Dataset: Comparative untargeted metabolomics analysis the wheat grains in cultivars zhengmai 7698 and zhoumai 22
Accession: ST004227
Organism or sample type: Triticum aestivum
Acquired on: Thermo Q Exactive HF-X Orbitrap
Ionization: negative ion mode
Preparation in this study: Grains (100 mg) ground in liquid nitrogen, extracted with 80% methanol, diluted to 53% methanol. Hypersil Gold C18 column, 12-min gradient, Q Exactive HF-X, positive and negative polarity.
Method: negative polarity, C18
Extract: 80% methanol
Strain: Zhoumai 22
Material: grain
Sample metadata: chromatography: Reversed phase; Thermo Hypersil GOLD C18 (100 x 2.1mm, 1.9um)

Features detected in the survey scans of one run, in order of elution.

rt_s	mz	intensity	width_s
570	527.4085	1.6e6	3
570	445.3326	1.3e6	3
571	239.0711	3.6e6	9
571	339.2903	1.6e6	8
571	567.1390	1.5e6	6
571	357.1596	1.4e6	5
571	449.3250	2.9e6	11
571	327.2904	2.7e6	5
571	340.2852	1.9e6	5
571	447.2518	1.7e6	6
571	635.1266	1.4e6	6
572	687.2357	1.7e6	5
572	551.2606	8.8e6	5
572	619.2480	3.1e6	5
573	546.2815	6.5e6	4
573	614.2695	2.1e6	4
573	682.2565	1.4e6	5
574	459.3118	4.0e6	5
574	623.2722	2.3e6	5
574	366.1247	2.2e6	7
574	413.3271	1.5e6	6
574	702.3214	1.8e6	5
575	395.3165	4.5e6	6
575	634.3344	3.6e6	5
575	326.2700	3.2e6	5
575	818.5565	1.4e6	15
576	1321.8917	3.6e6	6
576	517.3378	3.1e6	5
576	1061.6782	1.8e6	3
577	409.2361	5.3e6	6
577	481.2590	4.2e6	6
577	1209.8402	3.2e6	7
577	598.2889	2.0e6	8
577	1443.5860	1.7e6	6
577	221.6663	1.6e6	12
577	1171.6373	8.7e6	6
577	530.3020	7.2e6	6
577	337.2055	6.1e6	7
577	397.3322	6.1e6	7
577	813.2846	3.8e6	8
